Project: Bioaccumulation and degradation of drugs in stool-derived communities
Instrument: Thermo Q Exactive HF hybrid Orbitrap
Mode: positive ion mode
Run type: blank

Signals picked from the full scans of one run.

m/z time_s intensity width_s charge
306.191 45 9.5e4 5 -
187.981 45 9.5e4 2 -
95.061 45 8.9e4 7 -
251.047 45 8.1e4 10 -
163.965 45 6.8e4 11 -
200.972 45 1.1e5 9 -
186.185 45 8.1e4 3 -
117.066 45 8.0e4 2 -
77.039 46 1.3e5 9 -
103.051 46 1.2e5 2 -
249.196 46 1.1e5 4 -
212.118 46 1.1e5 19 -
100.510 46 1.1e5 8 -
269.022 46 2.7e5 2 -
227.995 46 2.2e5 2 -
452.934 46 1.6e5 7 -
331.002 46 9.4e4 33 -
227.128 46 8.5e4 5 -
348.030 47 1.8e5 6 -
99.056 47 1.6e5 17 -
339.345 47 1.4e5 10 -
424.978 47 1.3e5 5 -
99.044 47 1.2e5 7 -
153.091 47 1.1e5 9 -
99.092 47 1.0e5 4 -
144.989 47 9.8e4 9 -
267.172 47 8.7e4 3 -
155.118 47 8.7e4 5 -
101.071 47 8.3e4 3 -
311.185 47 7.5e4 3 -
139.112 47 7.3e4 7 -
271.167 47 7.0e4 5 -
242.284 47 2.2e5 10 -
384.947 47 2.1e5 7 -
235.119 47 1.1e5 23 -
134.045 47 9.2e4 7 -
184.091 47 9.0e4 2 -
391.284 47 8.5e4 2 -
334.186 47 8.0e4 3 -
141.066 47 7.7e4 11 -
102.109 47 7.3e4 23 -
415.212 47 7.2e4 4 -
298.053 48 7.7e5 5 -
285.022 48 7.5e5 6 -
88.076 48 4.6e5 25 -
142.962 48 3.9e5 9 -
307.004 48 3.3e5 7 -
339.080 48 3.2e5 6 -
340.075 48 3.0e5 6 -
277.080 48 2.9e5 5 -
423.978 48 2.5e5 7 -
214.102 48 2.0e5 3 -
421.110 48 1.8e5 4 -
402.957 48 1.7e5 5 -
278.048 48 1.7e5 5 -
429.405 48 1.6e5 15 -
422.099 48 1.2e5 4 -
668.961 48 1.1e5 5 -
661.616 48 9.9e4 2 -
282.279 48 9.4e4 3 -
195.027 48 9.2e4 5 -
60.046 48 8.9e4 3 -
171.138 48 8.0e4 6 -
290.269 48 7.9e4 6 -
438.981 48 7.8e4 2 -
450.066 48 6.6e5 3 2
661.115 48 5.5e5 4 1
445.088 48 4.2e5 5 1
123.097 48 3.3e5 4 -
274.274 48 2.9e5 10 -
99.014 48 2.7e5 5 -
464.133 48 2.4e5 4 -
182.940 48 2.2e5 12 -
226.217 48 2.2e5 81 -
260.126 48 2.0e5 5 -
299.048 48 1.7e5 7 -
279.080 48 1.5e5 5 -
449.068 48 1.5e5 2 2
385.074 48 1.4e5 4 -
206.190 48 1.4e5 5 -
702.141 48 1.4e5 2 -
541.041 48 1.3e5 5 -
214.032 48 1.3e5 30 -
85.085 48 1.2e5 17 -
239.149 48 1.1e5 4 -
320.063 48 1.1e5 3 -
468.164 48 1.0e5 4 -
139.087 48 9.8e4 5 -
245.129 48 9.7e4 32 -
268.104 48 9.4e4 5 -
132.074 48 9.2e4 30 -
466.134 48 8.6e4 4 -
114.966 48 8.6e4 7 -
328.064 48 7.9e4 2 -
230.248 48 7.8e4 5 -
227.016 48 7.4e4 5 -
326.048 49 3.9e5 6 -
523.031 49 3.4e5 5 -
319.074 49 2.6e5 6 -
217.089 49 1.8e5 4 -
